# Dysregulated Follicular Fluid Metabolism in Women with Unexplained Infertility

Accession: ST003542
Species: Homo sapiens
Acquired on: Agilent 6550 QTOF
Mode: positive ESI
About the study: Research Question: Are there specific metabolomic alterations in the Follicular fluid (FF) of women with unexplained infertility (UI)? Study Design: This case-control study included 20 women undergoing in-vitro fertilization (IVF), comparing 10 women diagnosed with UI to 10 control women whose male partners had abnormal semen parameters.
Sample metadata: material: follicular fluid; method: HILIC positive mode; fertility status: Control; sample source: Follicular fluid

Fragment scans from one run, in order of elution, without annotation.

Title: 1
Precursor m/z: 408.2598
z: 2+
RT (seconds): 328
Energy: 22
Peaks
113.106 = 56%
115.085 = 38%
129.101 = 16%
130.133 = 68%
141.101 = 25%
143.079 = 19%
156.148 = 16%
201.169 = 16%
238.108 = 24%
307.165 = 17%
324.191 = 21%
385.300 = 16%
394.244 = 100%
395.246 = 19%
397.298 = 24%
399.314 = 24%
400.345 = 14%
405.213 = 33%
406.241 = 69%
408.258 = 35%
410.275 = 15%
412.255 = 16%

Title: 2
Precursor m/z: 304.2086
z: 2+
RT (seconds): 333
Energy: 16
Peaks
102.090 = 100%
113.106 = 7%
115.085 = 10%
123.115 = 28%
124.118 = 5%
125.094 = 4%
130.132 = 11%
145.047 = 6%
201.169 = 6%
286.268 = 5%
302.193 = 52%
304.208 = 20%
308.161 = 7%
311.213 = 4%
314.264 = 10%

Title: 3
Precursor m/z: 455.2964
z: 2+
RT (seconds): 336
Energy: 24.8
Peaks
113.106 = 71%
115.085 = 68%
118.085 = 23%
130.132 = 100%
141.101 = 23%
143.079 = 40%
156.148 = 22%
158.126 = 24%
201.168 = 42%
238.108 = 47%
266.102 = 36%
280.117 = 18%
281.150 = 40%
352.187 = 23%
428.342 = 21%
437.287 = 49%
448.254 = 22%
449.287 = 29%
451.302 = 18%
453.321 = 18%
455.296 = 51%
465.279 = 68%

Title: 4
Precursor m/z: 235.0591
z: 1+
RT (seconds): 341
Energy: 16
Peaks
114.053 = 4%
118.085 = 23%
124.074 = 5%
142.085 = 42%
229.153 = 100%
230.156 = 14%

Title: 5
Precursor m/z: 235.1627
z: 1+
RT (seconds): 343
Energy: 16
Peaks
118.085 = 45%
124.075 = 4%
142.084 = 35%
229.153 = 100%
230.155 = 15%

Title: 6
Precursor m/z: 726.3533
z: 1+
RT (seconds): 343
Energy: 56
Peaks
118.085 = 100%
119.088 = 5%

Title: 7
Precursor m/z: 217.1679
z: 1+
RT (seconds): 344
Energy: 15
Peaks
114.054 = 10%
124.074 = 13%
142.084 = 100%
143.088 = 5%
160.110 = 4%
170.079 = 7%
217.168 = 13%

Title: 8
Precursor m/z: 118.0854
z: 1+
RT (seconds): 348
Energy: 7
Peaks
118.086 = 100%

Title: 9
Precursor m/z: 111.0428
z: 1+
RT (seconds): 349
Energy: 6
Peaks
100.074 = 9%
102.054 = 13%
103.061 = 14%
111.043 = 100%

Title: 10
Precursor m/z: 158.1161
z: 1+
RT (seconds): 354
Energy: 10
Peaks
111.042 = 6%
112.051 = 35%
114.049 = 6%
156.040 = 100%
158.117 = 14%

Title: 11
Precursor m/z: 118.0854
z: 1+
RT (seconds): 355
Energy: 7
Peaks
118.085 = 100%

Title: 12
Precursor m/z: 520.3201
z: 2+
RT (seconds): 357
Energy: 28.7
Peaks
113.106 = 14%
115.085 = 18%
130.132 = 14%
140.067 = 9%
238.107 = 14%
281.149 = 7%
502.308 = 7%
505.272 = 28%
506.279 = 12%
507.321 = 12%
508.321 = 10%
509.321 = 10%
509.351 = 7%
511.372 = 15%
513.316 = 7%
513.386 = 7%
517.273 = 10%
517.318 = 7%
520.320 = 100%
522.332 = 17%
523.373 = 10%
525.390 = 8%

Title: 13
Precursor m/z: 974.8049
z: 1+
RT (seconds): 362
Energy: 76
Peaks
158.962 = 100%
159.965 = 5%
210.049 = 5%
216.921 = 7%
226.949 = 96%
232.903 = 4%

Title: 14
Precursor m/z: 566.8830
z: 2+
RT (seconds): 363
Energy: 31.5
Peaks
113.106 = 9%
115.085 = 6%
130.132 = 9%
158.962 = 89%
210.049 = 9%
226.949 = 100%
551.359 = 12%
552.366 = 9%
553.382 = 5%
554.418 = 10%
556.327 = 6%
559.513 = 7%
560.314 = 6%
561.384 = 5%
562.328 = 7%
563.362 = 27%
564.358 = 10%
565.380 = 9%
568.433 = 6%
574.331 = 7%
575.362 = 10%
576.307 = 8%

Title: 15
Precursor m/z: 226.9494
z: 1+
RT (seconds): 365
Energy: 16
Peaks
113.104 = 55%
119.086 = 21%
129.101 = 23%
130.132 = 32%
134.093 = 46%
141.133 = 52%
144.149 = 16%
145.090 = 53%
158.962 = 24%
164.918 = 60%
166.079 = 100%
176.061 = 13%
178.966 = 63%
221.064 = 36%
224.125 = 12%
224.182 = 23%

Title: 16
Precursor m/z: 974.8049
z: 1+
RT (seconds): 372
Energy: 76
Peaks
158.962 = 94%
164.918 = 5%
176.066 = 4%
226.949 = 100%
232.906 = 16%
249.057 = 5%
291.067 = 5%
300.893 = 4%

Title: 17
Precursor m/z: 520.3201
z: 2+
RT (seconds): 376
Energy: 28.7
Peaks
113.106 = 19%
115.085 = 11%
130.132 = 18%
143.080 = 10%
164.919 = 7%
176.064 = 11%
238.108 = 7%
291.068 = 7%
505.273 = 17%
506.275 = 9%
508.324 = 10%
511.375 = 22%
512.375 = 7%
517.273 = 9%
520.320 = 93%
522.326 = 9%
525.391 = 9%
526.422 = 9%
527.760 = 13%
528.766 = 100%
529.268 = 52%
529.768 = 20%

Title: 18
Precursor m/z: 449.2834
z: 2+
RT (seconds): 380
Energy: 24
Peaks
113.106 = 23%
115.085 = 23%
130.133 = 22%
156.148 = 8%
164.918 = 10%
176.064 = 7%
238.108 = 14%
266.103 = 6%
327.158 = 6%
437.288 = 11%
438.316 = 6%
440.337 = 46%
441.344 = 8%
442.356 = 7%
445.204 = 7%
446.236 = 11%
449.283 = 100%
451.294 = 7%
452.340 = 9%
454.355 = 15%
455.387 = 7%
462.232 = 6%

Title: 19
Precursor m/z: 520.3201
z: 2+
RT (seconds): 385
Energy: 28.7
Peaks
113.106 = 34%
115.085 = 10%
127.084 = 7%
129.101 = 13%
130.133 = 39%
143.079 = 7%
156.148 = 9%
164.918 = 12%
238.108 = 16%
281.150 = 10%
502.308 = 9%
505.272 = 20%
508.326 = 9%
511.374 = 34%
512.374 = 11%
513.387 = 6%
520.320 = 100%
522.334 = 13%
523.374 = 11%
525.390 = 13%
526.418 = 12%
528.341 = 6%

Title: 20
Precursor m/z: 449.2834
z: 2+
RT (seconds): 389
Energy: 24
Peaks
113.106 = 40%
115.085 = 28%
130.132 = 38%
143.080 = 19%
158.127 = 12%
164.919 = 16%
238.108 = 21%
266.102 = 28%
281.150 = 20%
436.255 = 19%
437.287 = 21%
439.304 = 15%
440.339 = 52%
441.341 = 16%
445.205 = 28%
446.237 = 19%
449.284 = 100%
451.298 = 17%
452.337 = 15%
454.355 = 18%
455.385 = 13%
462.233 = 24%

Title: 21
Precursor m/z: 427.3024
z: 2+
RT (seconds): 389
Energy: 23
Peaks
113.106 = 54%
115.085 = 35%
130.133 = 69%
141.101 = 28%
143.080 = 26%
164.918 = 33%
173.173 = 28%
238.108 = 25%
266.103 = 52%
281.150 = 36%
417.212 = 35%
419.190 = 91%
419.227 = 28%
421.207 = 77%
422.241 = 37%
427.302 = 46%
431.190 = 46%
433.206 = 46%
434.237 = 100%
435.227 = 34%
436.248 = 27%
440.340 = 24%

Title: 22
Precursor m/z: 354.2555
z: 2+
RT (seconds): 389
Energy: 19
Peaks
100.074 = 7%
113.106 = 14%
114.090 = 6%
115.085 = 7%
130.132 = 13%
141.101 = 8%
265.118 = 16%
266.104 = 11%
279.134 = 14%
348.153 = 49%
349.156 = 8%
350.170 = 100%
351.173 = 19%
351.203 = 7%
352.185 = 17%
354.255 = 29%
357.303 = 9%
360.154 = 17%
362.170 = 18%
363.201 = 61%
364.191 = 25%
365.214 = 10%

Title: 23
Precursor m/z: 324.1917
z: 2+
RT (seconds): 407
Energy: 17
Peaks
113.106 = 8%
238.107 = 5%
302.147 = 9%
307.165 = 5%
308.161 = 6%
319.131 = 4%
320.159 = 100%
321.161 = 15%
322.176 = 26%
324.192 = 21%
333.106 = 6%
334.174 = 8%
336.155 = 5%

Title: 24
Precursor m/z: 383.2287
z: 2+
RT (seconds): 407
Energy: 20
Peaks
115.085 = 9%
238.108 = 6%
266.104 = 4%
281.150 = 6%
365.218 = 5%
373.184 = 9%
376.147 = 11%
379.197 = 14%
380.201 = 4%
383.230 = 7%
391.196 = 100%
392.197 = 20%
393.212 = 15%

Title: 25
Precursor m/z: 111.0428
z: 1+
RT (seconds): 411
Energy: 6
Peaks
100.083 = 1%
102.090 = 1%
103.056 = 2%
103.954 = 1%
107.048 = 1%
108.078 = 4%
109.084 = 3%
111.043 = 100%

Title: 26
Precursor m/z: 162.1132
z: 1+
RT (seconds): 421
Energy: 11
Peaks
102.091 = 5%
103.038 = 23%
103.093 = 1%
162.112 = 100%

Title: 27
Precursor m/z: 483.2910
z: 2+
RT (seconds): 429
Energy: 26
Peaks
113.106 = 79%
115.085 = 67%
127.084 = 32%
130.132 = 78%
141.100 = 53%
143.080 = 100%
155.080 = 48%
158.126 = 35%
164.027 = 28%
198.122 = 31%
238.108 = 98%
266.102 = 100%
281.150 = 43%
309.144 = 28%
465.282 = 89%
474.231 = 42%
476.251 = 55%
477.281 = 71%
478.263 = 28%
483.291 = 29%
492.241 = 31%
493.277 = 37%

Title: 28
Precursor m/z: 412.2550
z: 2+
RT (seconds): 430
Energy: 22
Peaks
113.105 = 56%
130.133 = 66%
141.101 = 81%
143.080 = 55%
155.080 = 56%
158.126 = 35%
164.027 = 36%
238.107 = 84%
266.102 = 83%
281.150 = 36%
309.145 = 34%
321.144 = 55%
394.244 = 56%
403.194 = 44%
405.211 = 100%
406.214 = 43%
407.191 = 52%
407.228 = 41%
419.190 = 58%
421.207 = 71%
422.238 = 80%
423.224 = 41%

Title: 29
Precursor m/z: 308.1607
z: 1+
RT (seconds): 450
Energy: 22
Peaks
157.132 = 7%
261.086 = 100%
262.088 = 6%

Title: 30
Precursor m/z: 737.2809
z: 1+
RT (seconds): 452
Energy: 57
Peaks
239.104 = 9%
261.086 = 100%
262.089 = 8%
263.084 = 4%
